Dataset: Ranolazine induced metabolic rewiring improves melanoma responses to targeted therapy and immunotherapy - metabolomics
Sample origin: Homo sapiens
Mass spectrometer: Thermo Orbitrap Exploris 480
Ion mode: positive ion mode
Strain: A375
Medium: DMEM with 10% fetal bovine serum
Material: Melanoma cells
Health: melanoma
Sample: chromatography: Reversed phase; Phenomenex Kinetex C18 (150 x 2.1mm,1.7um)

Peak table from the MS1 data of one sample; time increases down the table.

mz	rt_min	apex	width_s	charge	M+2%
194.115	1.88	7.6e5	4	1	-
309.127	1.88	4.6e5	2	1	-
109.522	1.88	4.3e5	3	-	-
184.986	1.88	3.4e5	4	-	-
113.017	1.88	2.5e5	4	-	-
91.505	1.88	2.4e5	4	-	-
139.988	1.88	1.7e5	3	-	-
158.986	1.88	1.3e5	4	-	-
186.981	1.88	1.3e5	4	-	-
117.960	1.88	1.2e5	4	-	-
174.957	1.88	1.1e5	4	-	-
265.105	1.88	9.9e4	4	-	-
112.967	1.88	9.2e4	4	-	-
179.107	1.88	9.0e4	12	-	-
419.264	1.88	8.4e4	2	-	-
225.112	1.88	8.2e4	6	-	-
141.983	1.88	7.1e4	5	-	-
181.988	1.88	6.4e4	4	-	-
469.241	1.88	6.4e4	2	-	-
114.017	1.88	6.1e4	4	-	-
153.993	1.88	5.9e4	4	-	-
435.295	1.88	5.0e4	5	-	-
209.013	1.88	4.3e4	2	-	-
101.509	1.88	4.0e4	3	-	-
273.097	1.89	1.7e5	85	-	-
295.151	1.89	1.3e5	4	-	-
287.147	1.89	1.0e5	2	-	-
325.126	1.89	8.5e4	4	-	-
182.962	1.89	5.9e4	8	-	-
156.138	1.89	4.4e4	18	-	-
273.167	1.89	9.5e5	2	1	-
251.185	1.89	6.9e5	2	1	-
361.222	1.89	5.3e5	82	-	-
259.154	1.89	1.2e5	9	-	-
223.169	1.89	9.9e4	2	-	-
359.170	1.89	6.1e4	1	-	-
116.107	1.89	5.4e4	6	-	-
399.163	1.89	5.3e4	1	-	-
187.152	1.89	3.9e4	56	-	-
213.112	1.89	1.1e5	9	-	-
311.146	1.89	8.4e4	5	-	-
209.117	1.89	7.5e4	8	-	-
271.079	1.89	7.3e4	1	-	-
339.178	1.89	6.0e4	6	-	-
225.196	1.89	5.8e4	21	-	-
109.065	1.89	3.9e4	4	-	-
188.201	1.90	1.9e5	1	-	-
271.151	1.90	1.6e5	1	-	-
264.196	1.90	1.3e5	1	-	-
288.181	1.90	8.2e4	5	-	-
284.058	1.90	7.7e4	1	-	-
341.195	1.90	7.4e4	8	-	-
129.091	1.90	5.6e4	75	-	-
439.194	1.90	4.3e4	6	-	-
103.050	1.90	4.2e4	2	-	-
267.232	1.90	3.8e4	2	-	-
137.133	1.90	9.4e5	2	1	-
190.034	1.90	4.3e5	1	2	-
441.246	1.90	4.3e5	3	1	-
81.070	1.90	2.3e5	2	-	-
85.076	1.90	1.8e5	1	-	-
265.070	1.90	1.7e5	1	-	-
244.095	1.90	1.7e5	1	-	-
171.102	1.90	1.5e5	5	-	-
383.204	1.90	1.4e5	11	-	-
244.085	1.90	1.2e5	1	-	-
191.034	1.90	1.0e5	1	-	-
210.547	1.90	8.8e4	1	-	-
325.162	1.90	7.6e4	9	-	-
277.105	1.90	6.9e4	2	-	-
399.199	1.90	6.0e4	3	-	-
397.220	1.90	4.2e4	2	-	-
152.016	1.90	4.2e4	2	-	-
217.180	1.90	3.9e4	2	-	-
269.136	1.91	4.5e5	2	-	-
198.149	1.91	2.6e5	2	-	-
216.159	1.91	1.8e5	1	-	-
97.065	1.91	1.8e5	3	-	-
290.269	1.91	1.8e5	1	-	-
90.008	1.91	1.6e5	4	-	-
299.149	1.91	1.3e5	2	-	-
238.141	1.91	1.3e5	1	-	-
293.136	1.91	1.2e5	5	-	-
291.120	1.91	1.1e5	3	-	-
401.254	1.91	1.1e5	2	-	-
201.112	1.91	9.4e4	5	-	-
445.277	1.91	9.0e4	1	-	-
397.183	1.91	7.2e4	6	-	-
379.173	1.91	7.1e4	6	-	-
177.164	1.91	7.0e4	1	-	-
327.179	1.91	6.9e4	5	-	-
155.143	1.91	6.7e4	4	-	-
286.165	1.91	5.4e4	2	-	-
453.209	1.91	5.2e4	2	-	-
112.112	1.91	4.4e4	3	-	-
297.169	1.91	4.4e4	2	-	-
114.073	1.91	7.8e5	8	-	-
339.141	1.91	4.6e5	2	1	-
456.126	1.91	2.6e5	1	-	-
337.162	1.91	1.6e5	4	-	-
262.238	1.91	1.6e5	1	-	-
158.190	1.91	1.4e5	1	-	-
165.091	1.91	1.2e5	9	-	-
272.149	1.91	9.8e4	2	-	-
321.131	1.91	7.1e4	4	-	-
346.186	1.91	5.7e4	2	-	-
172.152	1.91	5.3e4	8	-	-
228.159	1.91	5.1e4	1	-	-
401.217	1.91	4.9e4	2	-	-
69.070	1.91	4.9e4	2	-	-
230.139	1.91	4.5e4	4	-	-
357.152	1.91	4.2e4	2	-	-
242.212	1.91	4.0e4	5	-	-
260.222	1.92	5.5e5	1	1	-
267.156	1.92	1.9e5	3	-	-
334.186	1.92	1.9e5	2	-	-
291.196	1.92	1.2e5	2	-	-
187.126	1.92	1.1e5	24	-	-
309.206	1.92	1.0e5	4	-	-
315.180	1.92	7.5e4	5	-	-
332.207	1.92	7.3e4	4	-	-
376.202	1.92	7.0e4	1	-	-
138.055	1.92	6.1e4	2	-	-
316.175	1.92	5.8e4	3	-	-
417.212	1.92	5.5e4	17	-	-
244.227	1.92	7.9e5	2	1	-
345.227	1.92	5.2e5	2	1	-
167.107	1.92	1.8e5	8	-	-
279.120	1.92	1.7e5	2	-	-
227.164	1.92	1.7e5	3	-	-
199.169	1.92	1.6e5	3	-	-
211.133	1.92	1.6e5	5	-	-
153.091	1.92	1.3e5	12	-	-
128.107	1.92	1.3e5	4	-	-
482.361	1.92	1.2e5	5	-	-
171.101	1.92	1.1e5	2	-	-
226.217	1.92	9.9e4	5	-	-
441.189	1.92	9.3e4	25	-	-
223.133	1.92	7.6e4	5	-	-
351.178	1.92	6.8e4	6	-	-
351.141	1.92	6.7e4	5	-	-
255.123	1.92	6.4e4	3	-	-
390.212	1.92	5.4e4	2	-	-
207.138	1.92	4.9e4	5	-	-
373.186	1.92	4.8e4	1	-	-
229.141	1.93	3.1e5	3	-	-
274.165	1.93	2.1e5	2	-	-
208.131	1.93	1.3e5	2	-	-
241.144	1.93	1.0e5	10	-	-
395.168	1.93	8.8e4	3	-	-
383.168	1.93	6.4e4	7	-	-
343.174	1.93	5.4e4	5	-	-
149.109	1.93	5.0e4	1	-	-
186.149	1.93	3.5e5	79	-	-
330.163	1.93	1.9e5	84	-	-
139.075	1.93	7.2e4	51	-	-
409.183	1.93	7.0e4	6	-	-
155.993	1.93	5.2e4	5	-	-
199.097	1.93	4.9e4	4	-	-
387.201	1.93	4.2e4	1	-	-
276.181	1.93	4.1e4	2	-	-
309.227	1.93	4.9e5	2	1	-
331.209	1.93	4.6e5	2	1	-
315.264	1.93	2.7e5	1	-	-
269.139	1.93	2.0e5	9	-	-
90.008	1.93	2.0e5	2	-	-
251.125	1.93	1.4e5	3	-	-
326.254	1.93	9.7e4	1	-	-
395.204	1.93	8.7e4	4	-	-
235.133	1.93	5.5e4	2	-	-
302.196	1.93	4.9e4	1	-	-
371.240	1.94	1.5e5	2	-	-
279.157	1.94	1.3e5	3	-	-
195.138	1.94	1.1e5	7	-	-
331.248	1.94	1.0e5	2	-	-
180.159	1.94	6.7e4	1	-	-
207.099	1.94	5.7e4	2	-	-
337.126	1.94	5.5e4	7	-	-
145.122	1.94	3.7e5	2	-	-
413.266	1.94	1.6e5	7	1	-
142.123	1.94	1.4e5	4	-	-
239.089	1.94	9.5e4	2	-	-
246.170	1.94	8.5e4	2	-	-
177.127	1.94	8.2e4	2	-	-
302.269	1.94	7.0e4	1	-	-
202.144	1.94	6.6e4	3	-	-
193.122	1.94	6.3e4	10	-	-
262.165	1.94	5.0e4	2	-	-
304.175	1.94	4.5e4	1	-	-
237.221	1.94	3.9e4	3	-	-
127.112	1.95	9.0e5	2	-	-
212.165	1.95	3.5e5	1	-	-
107.070	1.95	3.3e5	2	-	-
230.175	1.95	2.7e5	2	-	-
89.060	1.95	1.6e5	2	-	-
252.157	1.95	1.4e5	1	-	-
332.171	1.95	9.5e4	2	-	-
140.068	1.95	9.2e4	6	-	-
334.295	1.95	8.3e4	1	-	-
436.355	1.95	7.9e4	7	-	-
270.243	1.95	6.7e4	12	-	-
112.520	1.95	5.7e4	2	-	-
369.189	1.95	5.1e4	6	-	-
367.209	1.95	8.5e5	2	1	-
207.159	1.95	2.3e5	4	-	-
99.014	1.95	1.9e5	8	-	-
257.136	1.95	1.0e5	2	-	-
197.117	1.95	9.5e4	11	-	-
329.194	1.95	9.3e4	1	-	-
439.230	1.95	7.3e4	6	-	-
244.154	1.95	6.6e4	2	-	-
365.157	1.95	6.0e4	7	-	-
235.154	1.95	5.8e4	1	-	-
251.162	1.96	4.7e5	2	-	-
327.217	1.96	4.7e5	2	1	-
211.169	1.96	4.5e5	2	-	-
349.259	1.96	2.2e5	2	-	-
167.999	1.96	1.5e5	7	-	-
193.159	1.96	1.2e5	2	-	-
376.233	1.96	1.0e5	2	-	-
283.151	1.96	1.0e5	2	-	-
225.149	1.96	8.0e4	8	-	-
401.217	1.96	7.5e4	2	-	-
619.361	1.96	7.3e4	6	-	-
221.154	1.96	6.8e4	13	-	-
179.064	1.96	6.5e4	9	-	-
249.110	1.96	4.9e4	6	-	-
536.166	1.96	4.4e4	9	-	-
381.188	1.96	1.3e5	3	-	-
362.225	1.96	1.1e5	81	-	-
243.159	1.96	1.1e5	5	-	-
528.180	1.96	8.4e4	1	-	-
688.219	1.96	7.9e4	3	-	-
353.194	1.96	4.9e4	8	-	-
233.078	1.97	2.7e5	2	-	-
143.107	1.97	1.3e5	5	-	-
111.081	1.97	8.6e4	7	-	-
441.209	1.97	7.7e4	2	-	-
393.298	1.97	5.5e4	3	-	-
183.078	1.97	7.8e5	2	-	-
129.127	1.97	1.7e5	2	-	-
149.060	1.97	7.5e4	1	-	-
268.063	1.97	7.0e4	2	-	-
155.992	1.97	6.5e4	3	-	-
223.133	1.97	6.2e4	3	-	-
213.185	1.97	6.0e4	6	-	-
110.522	1.98	7.3e5	8	-	-
160.043	1.98	4.0e5	1	-	-
216.196	1.98	2.1e5	1	-	-
687.216	1.98	2.0e5	3	-	-
438.298	1.98	1.6e5	3	-	-
357.088	1.98	1.3e5	1	-	-
320.259	1.98	1.2e5	1	-	-
125.096	1.98	1.1e5	6	-	-
126.972	1.98	1.1e5	8	-	-
408.759	1.98	9.3e4	4	-	-
152.995	1.98	8.7e4	7	-	-
307.152	1.98	6.1e4	4	-	-
508.340	1.98	5.9e4	2	-	-
130.123	1.98	5.8e4	4	-	-
111.117	1.98	5.4e4	1	-	-
290.269	1.98	7.7e5	2	1	-
450.212	1.98	7.7e5	1	1	-
335.106	1.98	6.8e5	2	1	-
433.186	1.98	4.6e5	1	-	-
316.285	1.98	4.1e5	1	-	-
176.071	1.98	3.7e5	1	-	-
301.285	1.98	3.3e5	2	-	-
480.345	1.98	2.6e5	5	1	-
318.191	1.98	2.1e5	2	-	-
393.740	1.98	1.9e5	4	-	-
508.376	1.98	1.9e5	6	-	-
415.233	1.98	1.8e5	2	-	-
239.113	1.98	1.5e5	1	-	-
528.309	1.98	1.5e5	11	-	-
471.142	1.98	1.5e5	1	-	-
183.138	1.98	1.3e5	5	-	-
222.146	1.98	1.1e5	1	-	-
420.258	1.98	9.7e4	6	-	-
323.146	1.98	9.0e4	9	-	-
180.990	1.98	8.6e4	9	-	-
526.314	1.98	8.2e4	7	-	-
518.322	1.98	8.1e4	2	-	-
452.314	1.98	7.7e4	5	-	-
137.096	1.98	6.1e4	11	-	-
760.630	1.98	6.0e4	2	-	-
791.563	1.98	6.0e4	1	-	-
263.125	1.98	5.2e4	2	-	-
200.165	1.98	4.7e5	2	-	-
384.296	1.98	1.6e5	2	-	-
389.251	1.98	1.6e5	1	-	-
367.269	1.98	1.4e5	2	-	-
131.974	1.98	1.1e5	13	-	-
207.124	1.98	1.1e5	2	-	-
258.206	1.98	8.3e4	2	-	-
105.520	1.98	8.3e4	5	-	-
139.112	1.98	6.0e4	13	-	-
112.519	1.98	5.8e4	2	-	-
269.248	1.98	4.8e4	2	-	-
414.333	1.99	3.3e5	2	1	-
266.173	1.99	2.9e5	1	-	-
90.008	1.99	2.3e5	5	-	-
99.055	1.99	1.1e5	10	-	-
111.968	1.99	8.3e4	6	-	-
152.017	1.99	7.4e4	2	-	-
749.589	1.99	7.0e4	4	-	-
165.127	1.99	5.2e4	2	-	-
186.222	1.99	7.8e5	2	1	-
68.993	1.99	1.3e5	9	-	-
327.180	1.99	1.0e5	3	-	-
229.143	1.99	9.7e4	3	-	-
767.542	1.99	8.3e4	5	-	-
123.081	1.99	8.1e4	13	-	-
283.191	1.99	7.9e4	7	-	-
503.297	1.99	7.4e4	2	-	-
117.028	1.99	5.3e4	2	-	-
398.328	1.99	5.2e4	2	-	-
422.311	2.00	8.4e5	2	1	-
151.112	2.00	3.1e5	2	-	-
119.014	2.00	2.2e5	8	-	-
367.173	2.00	2.2e5	2	-	-
369.264	2.00	2.1e5	2	-	-
362.217	2.00	1.9e5	2	-	-
297.242	2.00	1.6e5	80	-	-
443.241	2.00	1.5e5	2	-	-
250.619	2.00	1.4e5	2	-	-
116.524	2.00	1.3e5	5	-	-
419.756	2.00	1.2e5	4	-	-
155.994	2.00	8.3e4	2	-	-
311.222	2.00	7.3e4	3	-	-
279.232	2.00	6.0e4	13	-	-
610.184	2.00	5.3e4	5	-	-
171.149	2.00	4.4e5	95	-	-
254.248	2.00	3.5e5	2	-	-
118.528	2.00	3.1e5	8	-	-
497.343	2.00	2.7e5	4	-	-
195.993	2.00	2.4e5	7	-	-
334.295	2.00	2.4e5	1	-	-
244.264	2.00	2.3e5	2	-	-
406.748	2.00	2.3e5	4	2	-
526.293	2.00	1.8e5	4	-	-
335.222	2.00	1.4e5	1	-	-
494.361	2.00	1.4e5	5	-	-
247.167	2.00	1.3e5	10	-	-
110.519	2.00	1.3e5	7	-	-
132.531	2.00	1.2e5	10	-	-
394.242	2.00	1.2e5	1	-	-
749.531	2.00	1.1e5	4	-	-
297.167	2.00	1.1e5	1	-	-
296.258	2.00	1.1e5	78	-	-
181.122	2.00	1.0e5	10	-	-
253.144	2.00	9.9e4	7	-	-
796.585	2.00	9.8e4	3	-	-
621.304	2.00	8.6e4	2	-	-
133.079	2.00	7.5e4	13	-	-
294.228	2.00	7.4e4	2	-	-
718.595	2.00	7.2e4	2	-	-
183.022	2.00	7.1e4	8	-	-
706.593	2.00	6.8e4	3	-	-
714.507	2.00	6.8e4	2	-	-
183.988	2.00	6.6e4	5	-	-
764.523	2.00	6.5e4	1	-	-
788.545	2.00	6.3e4	3	-	-
374.217	2.00	6.2e4	2	-	-
407.756	2.01	6.6e5	5	2	-
420.764	2.01	3.6e5	3	2	-
112.528	2.01	2.7e5	14	-	-
269.102	2.01	1.5e5	2	-	-
87.081	2.01	1.4e5	4	-	-
768.553	2.01	1.4e5	4	1	-
415.261	2.01	1.3e5	3	2	-
400.748	2.01	1.3e5	3	-	-
615.409	2.01	1.1e5	5	-	-
239.128	2.01	1.0e5	3	-	-
794.567	2.01	9.6e4	4	-	-
149.988	2.01	9.3e4	5	-	-
203.091	2.01	9.2e4	3	-	-
371.316	2.01	8.9e4	7	-	-
757.557	2.01	7.4e4	4	-	-
807.572	2.01	7.1e4	2	-	-
135.081	2.01	7.0e4	2	-	-
717.527	2.01	6.6e4	5	-	-
84.398	2.01	6.5e4	2	-	-
97.514	2.01	2.3e5	9	-	-
110.520	2.01	2.2e5	9	-	-
293.196	2.01	1.6e5	1	-	-
375.144	2.01	1.5e5	2	-	-
205.017	2.01	1.3e5	4	-	-
315.178	2.01	1.1e5	1	-	-
199.132	2.01	7.9e4	6	-	-
767.578	2.01	7.2e4	4	-	-
708.545	2.01	6.9e4	4	-	-
129.054	2.02	6.5e5	2	-	-
258.170	2.02	9.1e4	1	-	-
200.237	2.02	8.5e4	1	-	-
731.607	2.02	5.2e5	9	1	-
703.575	2.02	4.3e5	10	1	-
719.579	2.02	3.7e5	8	-	-
705.591	2.02	2.7e5	9	-	-
445.197	2.02	2.6e5	2	-	-
